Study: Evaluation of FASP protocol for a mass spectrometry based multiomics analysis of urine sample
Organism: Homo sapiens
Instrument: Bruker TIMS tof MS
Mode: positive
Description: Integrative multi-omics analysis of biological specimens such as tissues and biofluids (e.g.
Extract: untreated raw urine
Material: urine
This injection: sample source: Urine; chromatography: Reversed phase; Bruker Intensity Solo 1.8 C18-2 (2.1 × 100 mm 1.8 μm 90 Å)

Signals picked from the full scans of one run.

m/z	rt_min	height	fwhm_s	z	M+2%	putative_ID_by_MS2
115.052	5.93	1.5e4	5	1	-
170.057	5.93	1.3e4	5	1	-
117.055	5.93	1.3e4	5	-	-
143.070	5.93	1.3e4	5	-	-
326.155	5.93	1.1e4	4	1	-
188.068	5.94	2.0e5	5	1	1
205.094	5.94	1.3e5	5	1	1
118.063	5.94	3.6e4	5	1	-	C8H8N+
144.078	5.94	2.8e4	5	1	-
91.053	5.94	2.6e4	5	-	-	C7H7+
89.037	5.94	1.3e4	5	-	-
65.038	5.94	1.1e4	8	-	-
63.022	5.94	1.1e4	5	-	-
281.109	5.95	2.4e4	6	-	-
530.169	5.96	4.2e4	3	1	7
302.192	5.96	1.1e4	5	1	-
244.151	5.97	1.0e5	5	1	2	C12H22NO4+
185.078	5.97	1.7e4	4	1	-
295.161	5.97	1.1e4	5	1	-
120.042	5.99	9.7e3	7	-	-	C7H6NO+
181.069	6.00	8.9e4	5	1	1
326.082	6.00	4.2e4	5	1	3
330.077	6.00	1.9e4	6	-	-
124.048	6.00	1.1e4	5	1	-
288.176	6.01	3.5e4	7	1	3
197.053	6.01	1.1e4	5	1	-
150.052	6.02	3.7e4	10	1	-
132.042	6.02	2.6e4	11	1	-
195.073	6.02	2.5e4	6	1	-
257.182	6.02	1.8e4	4	1	-
301.135	6.02	1.0e4	5	1	7
326.032	6.03	4.3e4	5	1	10
413.135	6.07	1.2e5	5	1	4
281.095	6.07	1.1e5	5	1	2
261.140	6.07	1.3e4	5	-	-
255.130	6.08	1.1e4	6	-	-	C12H19N2O4+
354.149	6.10	4.0e4	4	1	4	C17H24NO7+
348.064	6.10	3.7e4	11	-	-
169.047	6.10	1.3e4	6	1	-
367.058	6.10	1.2e4	6	1	-
196.057	6.14	3.8e4	6	1	-	C9H10NO4+
121.026	6.14	1.3e4	6	-	-
346.217	6.14	1.2e4	5	1	-
281.109	6.15	3.8e4	5	-	-
316.170	6.15	1.4e4	5	1	-
342.081	6.15	1.2e4	6	-	-
340.097	6.17	4.8e4	6	1	4	C15H18NO8+
211.079	6.17	1.6e4	5	1	-
85.027	6.17	1.4e4	5	-	-
386.186	6.17	1.0e4	5	1	-
246.166	6.18	2.9e5	5	1	2
187.094	6.18	2.0e4	5	1	-
310.087	6.18	1.0e4	7	1	-
211.054	6.22	3.3e4	5	1	3
206.042	6.22	1.2e4	5	1	-
254.171	6.24	1.2e4	4	1	-
151.036	6.26	1.3e5	6	1	-
226.067	6.26	1.0e5	7	1	-	C10H12NO5+
329.202	6.26	5.9e4	5	1	3
248.049	6.26	3.3e4	6	1	3
338.129	6.26	1.8e4	6	1	-
281.109	6.28	5.2e4	6	1	3
197.125	6.28	1.3e4	5	1	-
235.104	6.28	1.2e4	5	1	-
192.102	6.30	2.2e4	4	1	6
201.156	6.30	1.4e4	4	1	-
175.076	6.30	1.1e4	4	1	-
210.109	6.33	1.1e4	6	-	-
381.182	6.34	2.4e4	6	1	9
318.186	6.35	7.3e4	5	1	2
326.082	6.37	1.5e4	6	1	-
295.124	6.38	2.2e4	5	1	-
181.058	6.40	1.6e4	7	-	-
311.065	6.41	2.7e4	6	1	6	C13H15N2O5S+
340.170	6.41	2.1e4	5	1	-
333.110	6.41	1.3e4	6	1	-
197.125	6.43	1.6e4	6	-	-
266.135	6.44	1.0e5	5	1	2	C14H20NO4+
78.033	6.44	1.9e4	6	1	-
247.140	6.47	3.7e4	6	1	3	C14H19N2O2 [M]+
300.176	6.47	1.9e4	6	1	-
60.080	6.48	5.6e4	5	-	-
188.068	6.48	3.3e4	6	1	-
545.129	6.50	1.4e4	5	1	14
427.151	6.51	1.2e4	5	1	6
330.186	6.52	7.5e4	4	1	3
190.047	6.53	2.6e4	6	1	-	C10H8NO3+
276.176	6.53	1.7e4	5	1	-
441.144	6.53	1.3e4	8	1	-
144.042	6.54	1.3e4	4	-	-	C9H6NO+
340.097	6.55	2.1e4	7	1	-
362.079	6.55	1.3e4	7	-	-
276.122	6.55	9.8e3	4	1	-
258.166	6.56	1.3e4	5	-	-
325.171	6.57	1.6e4	6	-	-
314.166	6.57	1.2e4	5	1	5
70.064	6.58	1.5e4	5	-	-
341.165	6.59	1.0e5	5	1	4
263.135	6.59	5.8e4	5	1	2
393.146	6.59	1.1e4	5	1	-
525.186	6.59	1.1e4	5	1	6
197.125	6.61	2.5e4	7	-	-
338.082	6.65	8.8e4	6	1	-
330.186	6.66	1.7e4	6	-	-
292.153	6.67	7.2e4	9	1	5
195.085	6.69	4.2e4	6	1	-
316.116	6.69	3.7e4	4	1	5
377.137	6.69	1.1e4	7	1	5
225.120	6.71	1.1e4	6	1	-
459.122	6.72	1.5e4	5	1	6
302.191	6.74	6.7e4	6	1	2
316.207	6.78	1.7e4	5	1	-
209.078	6.78	1.4e4	7	-	-
402.133	6.78	1.1e4	7	1	-
347.118	6.79	1.3e4	5	1	4
226.104	6.80	1.1e4	6	1	-
560.988	6.83	1.0e4	4	3	-
243.130	6.84	5.7e4	7	1	-	C11H19N2O4+
438.228	6.84	3.3e4	4	1	-
263.098	6.85	2.2e4	4	1	-
260.181	6.87	3.5e4	5	1	-
332.201	6.89	2.4e4	8	1	5
319.160	6.96	9.7e4	5	1	3
265.114	6.97	7.9e5	10	1	4	C13H16N2O4 [M+H]+
84.043	6.97	2.3e5	8	1	-	C4H6NO+
101.069	6.97	4.3e4	8	-	-	C4H9N2O+
91.053	6.97	3.7e4	8	1	-	C7H7+
265.574	6.97	2.2e4	8	-	-
220.093	6.97	1.6e4	8	1	-
130.048	6.98	8.4e5	8	1	1
248.088	6.98	2.5e5	9	1	-
129.064	6.98	1.4e5	8	-	-
247.104	6.98	1.4e5	9	1	-
136.073	6.98	9.2e4	8	1	-
147.074	6.98	9.1e4	8	1	1	C5H11N2O3+
219.109	6.98	4.4e4	8	1	2
83.059	6.98	2.8e4	8	-	-
529.221	6.98	1.4e4	8	1	-	C26H33N4O8+
56.049	6.98	1.4e4	9	1	-
102.053	6.98	1.1e4	8	-	-
303.069	6.98	1.0e4	10	1	12
287.096	6.99	2.8e5	10	1	2	C13H16N2O4 [M+Na]+
337.171	6.99	5.4e4	4	1	-
551.203	6.99	4.1e4	9	1	-
339.186	7.00	1.2e4	5	1	5
106.035	7.03	2.1e4	7	1	-
81.032	7.03	1.1e4	7	-	-
328.207	7.04	1.0e4	8	1	-
50.014	7.05	3.9e4	7	-	-
421.104	7.05	1.0e4	5	1	7
180.063	7.06	6.7e5	6	1	1	C9H10NO3+
105.032	7.06	2.7e5	7	-	-
202.044	7.06	1.9e5	6	1	1
77.037	7.06	7.1e4	7	1	-
53.038	7.06	5.8e4	7	1	-
51.022	7.06	3.9e4	7	1	-
243.130	7.06	1.8e4	10	1	-	C11H19N2O4+
223.093	7.06	1.6e4	5	1	-
576.120	7.06	1.4e4	5	1	7
53.001	7.06	1.2e4	7	1	-
416.148	7.06	1.0e4	5	1	6
297.083	7.07	1.4e4	6	1	8
340.097	7.10	2.7e4	7	1	-
272.181	7.11	2.4e5	4	1	2	C14H26NO4+
237.120	7.12	9.9e3	6	-	-
328.098	7.13	1.6e4	6	-	-
319.121	7.14	3.7e4	6	-	-
279.130	7.15	5.6e4	6	1	2
219.109	7.15	1.0e4	6	1	5
433.230	7.18	2.9e4	4	1	6
344.201	7.19	2.6e4	5	1	4
312.212	7.19	1.6e4	4	1	-
316.207	7.20	2.3e4	4	1	-
296.145	7.22	1.1e4	5	-	-
177.052	7.22	6.1e4	7	1	-
252.083	7.22	2.3e4	6	1	-	C12H14NO5+
274.064	7.22	1.1e4	6	1	-
283.111	7.23	2.3e4	6	1	-
335.155	7.26	1.9e4	4	1	-
243.119	7.26	1.4e4	6	-	-
286.114	7.26	1.0e4	7	-	-
304.124	7.31	1.3e5	8	1	3
130.063	7.31	2.7e4	7	1	-	C9H8N+
449.193	7.31	1.7e4	9	1	-
304.207	7.32	1.2e5	5	1	3
326.106	7.32	3.0e4	7	-	-
272.182	7.33	2.6e4	5	1	-
466.219	7.33	1.2e4	5	1	7
261.141	7.35	1.1e4	7	1	-
330.223	7.37	1.9e4	6	1	-
284.181	7.38	2.8e4	5	1	4
225.106	7.39	2.4e4	6	1	-
480.179	7.41	1.2e4	6	1	-
267.127	7.42	1.2e4	7	1	-	C11H20N2NaO4+
245.146	7.43	1.9e4	7	1	-	C11H21N2O4+
264.155	7.44	3.6e4	5	1	3
329.170	7.44	1.1e4	6	1	8
332.238	7.44	1.7e4	11	-	-
297.140	7.44	1.5e4	6	1	-
346.217	7.45	1.7e4	6	1	-
462.227	7.45	1.2e4	6	1	-
211.141	7.48	4.1e4	6	1	-
344.238	7.49	1.1e5	5	1	3
272.181	7.49	5.0e4	4	1	-	C14H26NO4+
360.064	7.49	1.3e4	8	-	-
342.222	7.51	1.1e5	5	1	-
336.139	7.52	1.5e4	5	1	5
381.112	7.53	1.8e4	8	-	-
372.232	7.53	9.6e3	4	1	-
229.046	7.54	1.6e4	7	1	-
302.192	7.55	4.1e4	5	1	-
396.163	7.58	1.9e4	5	1	-
307.074	7.59	4.1e4	7	1	-
297.140	7.59	1.9e4	6	1	5	C14H21N2O5+
319.122	7.59	1.6e4	6	1	5
288.080	7.59	1.1e4	7	1	-
456.234	7.63	1.0e4	6	1	-
302.119	7.64	1.0e4	7	-	-
61.039	7.65	3.2e4	7	-	-
266.098	7.65	2.9e4	7	1	3
249.072	7.65	2.3e4	7	1	-
130.048	7.65	1.5e4	7	-	-	C5H8NO3+
213.051	7.65	1.3e4	7	1	-
475.319	7.67	1.0e4	5	1	8
453.337	7.69	3.6e4	5	1	4
274.197	7.71	1.1e5	5	1	3
403.152	7.71	1.2e4	7	1	-
328.207	7.73	1.1e4	6	1	-	C17H30NO5+
203.107	7.75	1.5e4	5	1	5
220.133	7.75	1.3e4	5	1	7
257.146	7.79	6.4e4	7	1	-
176.068	7.80	2.1e4	8	-	-
241.200	7.81	2.2e4	5	2	-
374.079	7.81	1.4e4	8	1	-
330.223	7.83	3.1e4	6	1	4
283.125	7.83	1.5e4	7	-	-
186.110	7.88	1.3e4	7	-	-
218.208	7.90	2.2e4	6	1	-
205.083	7.91	1.1e4	8	1	-
332.238	7.92	1.3e4	5	1	-
285.144	7.93	1.9e4	7	-	-
374.248	7.96	1.9e4	5	1	-
286.197	7.97	5.1e5	6	1	3	C15H28NO4+
227.124	7.97	1.4e4	6	1	-
507.234	7.98	2.4e4	8	1	-
303.155	7.98	9.9e3	7	-	-
267.134	7.99	1.5e4	7	-	-
269.145	8.01	1.7e4	8	1	-	C13H21N2O4+
328.207	8.03	1.6e4	6	1	-
267.119	8.11	1.1e4	3	1	-
191.067	8.14	3.5e4	8	1	-
374.248	8.14	1.7e4	6	-	-
266.098	8.14	1.0e4	8	-	-
271.161	8.14	3.1e4	7	1	-
288.213	8.17	8.5e4	6	1	2
330.223	8.18	1.1e5	6	1	4
298.197	8.19	1.5e4	7	1	-
259.161	8.20	1.4e4	7	-	-	C12H23N2O4+
267.129	8.21	2.3e4	7	-	-
239.135	8.21	2.1e4	7	1	-
289.112	8.21	1.4e4	6	1	10
356.238	8.22	1.6e4	5	1	-
400.263	8.23	3.6e4	5	1	-
701.483	8.24	2.5e4	4	1	9
679.501	8.25	6.4e4	5	1	11
402.279	8.25	1.2e4	5	1	-
416.310	8.25	1.1e4	6	1	7
340.254	8.27	1.1e5	6	2	-
315.118	8.28	3.7e4	8	1	3
297.107	8.28	2.4e4	8	-	-
312.212	8.29	6.0e4	5	1	3
407.157	8.29	1.3e4	6	1	-
293.134	8.30	2.1e4	7	1	-
197.078	8.30	1.1e4	7	-	-
308.181	8.31	6.8e4	5	1	-
379.206	8.34	1.5e4	6	-	-
371.164	8.35	3.0e4	8	1	5
231.156	8.35	2.7e4	8	1	-
389.175	8.35	2.0e4	7	1	5
288.213	8.36	5.2e4	5	1	3
429.167	8.36	3.2e4	8	1	5
195.135	8.36	2.0e4	7	1	-
407.185	8.36	1.5e4	7	1	-
300.212	8.39	4.3e5	5	1	3	C16H30NO4+
241.140	8.39	1.2e4	6	1	-	C13H21O4+
475.240	8.42	4.0e4	6	1	7
330.222	8.44	3.5e4	5	-	-
303.191	8.44	1.1e4	8	1	-
365.187	8.45	1.7e4	6	1	11
595.340	8.47	2.2e4	5	1	9
331.223	8.47	1.3e4	10	1	7
171.061	8.49	1.9e4	8	-	-
551.168	8.53	1.0e4	8	1	-
170.057	8.55	1.5e5	8	-	-
245.088	8.55	5.9e4	8	-	-	C13H13N2O3+
115.052	8.55	1.9e4	8	1	-
407.157	8.55	1.5e4	8	1	8
358.253	8.55	1.4e4	6	1	-
267.070	8.55	1.4e4	8	-	-	C13H12N2NaO3+
271.161	8.56	9.1e4	8	1	-
254.135	8.56	1.2e4	8	-	-
293.143	8.57	2.3e4	8	1	-
130.048	8.57	1.5e4	8	-	-	C5H8NO3+
219.098	8.58	3.3e4	8	1	-
237.109	8.59	2.0e4	8	1	-
247.104	8.59	1.3e4	8	1	-
310.196	8.60	3.2e5	7	1	-
452.185	8.61	3.0e4	8	1	6	C22H30NO9+
300.212	8.62	8.4e4	7	1	3	C16H30NO4+
312.212	8.62	3.9e4	16	-	-
288.213	8.63	1.7e4	6	1	-
458.195	8.65	1.2e4	7	-	-
206.078	8.66	2.4e4	6	1	-	C11H12NO3+
131.047	8.66	1.7e4	8	1	-	C9H7O+
281.145	8.71	3.2e4	7	1	-
313.160	8.71	1.1e4	7	1	9
331.222	8.72	2.0e4	7	1	-
313.213	8.72	1.8e4	9	-	-
450.169	8.72	1.8e4	9	1	-
507.252	8.73	2.0e4	7	1	-
489.241	8.73	1.1e4	7	1	-
603.304	8.73	9.7e3	7	1	11
239.135	8.74	3.1e4	7	1	-	C12H19N2O3+
326.191	8.76	4.9e4	6	1	-
336.212	8.77	1.4e4	6	1	-
497.135	8.78	2.3e4	8	1	7	C24H26NaO10+
299.123	8.79	9.2e4	9	1	3	C18H19O4+
281.113	8.79	5.8e4	8	1	2
344.238	8.79	1.5e4	6	1	4
492.179	8.79	1.2e4	8	1	7
475.153	8.79	1.2e4	9	1	8	C24H27O10+
263.103	8.79	1.0e4	9	1	-
321.201	8.81	4.2e4	8	-	-
285.181	8.81	1.4e4	8	1	-
498.234	8.81	9.9e3	8	-	-
356.238	8.83	1.6e4	9	1	-
302.228	8.84	6.1e5	7	1	3
243.155	8.84	1.4e4	6	1	-
302.719	8.84	1.0e4	5	-	-
303.191	8.87	3.4e4	8	-	-
454.200	8.87	2.8e4	10	1	-	C22H32NO9+
479.221	8.87	2.0e4	8	1	-
330.222	8.87	1.5e4	6	-	-
497.231	8.88	3.5e4	8	-	-
519.213	8.88	1.4e4	8	-	-
257.186	8.88	1.2e4	8	1	-
322.205	8.88	1.0e4	8	-	-
231.138	8.90	4.1e4	5	1	6	C12H23O2S+
248.164	8.90	2.6e4	5	1	8
329.206	8.91	1.4e4	7	-	-
347.217	8.92	3.9e4	6	1	-
365.227	8.92	2.7e4	8	1	-	C21H33O5+
314.228	8.93	1.2e5	6	1	3	C17H32NO4+
349.232	8.96	1.0e4	8	-	-
543.272	8.97	3.0e4	8	-	-	C27H43O11+
331.222	8.97	1.6e4	8	1	-
329.170	8.97	1.5e4	8	1	-
346.254	8.98	1.2e4	5	1	-
312.212	9.00	6.8e4	6	1	-
425.136	9.01	1.4e4	8	1	-
464.185	9.05	1.6e5	10	1	-	C23H30NO9+
288.155	9.09	1.1e4	9	-	-
246.239	9.11	2.4e4	5	1	-
255.207	9.11	1.6e4	8	-	-
466.191	9.11	1.0e4	9	1	-
338.228	9.12	4.5e4	5	1	3
356.238	9.12	2.8e4	7	1	-
457.198	9.13	2.9e4	8	1	6
513.292	9.13	1.1e4	5	1	9
399.195	9.13	2.6e4	8	1	4
223.166	9.13	2.1e4	8	1	-
259.187	9.13	2.0e4	7	1	3
241.176	9.13	1.1e4	9	1	-	C14H25O3+
402.279	9.14	2.8e4	5	1	-
312.212	9.14	1.7e4	5	-	-
417.206	9.14	1.2e4	9	1	-
314.228	9.15	2.8e5	9	1	4	C17H32NO4+
525.262	9.18	4.9e4	5	1	9
507.252	9.18	1.3e4	5	1	-
560.299	9.18	1.3e4	5	1	9	C27H46NO11+
349.232	9.19	2.2e4	9	1	-
565.254	9.19	2.0e4	9	1	-
313.212	9.19	9.7e3	5	-	-
342.168	9.21	1.6e4	5	1	-
478.164	9.21	1.0e4	11	1	-
365.227	9.24	6.6e4	9	1	4
541.257	9.24	4.5e4	5	1	8	C27H41O11+
329.206	9.25	2.6e4	5	1	-
325.102	9.26	1.4e4	9	1	5
331.222	9.28	1.8e4	10	1	-
358.253	9.33	1.5e5	6	1	3
347.216	9.34	4.1e4	9	1	-
563.238	9.34	1.9e4	9	1	-
465.241	9.37	3.0e4	8	1	6
447.231	9.37	1.6e4	9	-	-
271.202	9.37	1.4e4	9	1	-
505.234	9.37	9.9e3	9	-	-
257.153	9.38	1.7e4	5	1	-
274.179	9.38	1.7e4	5	1	-
527.277	9.38	1.0e4	7	1	-
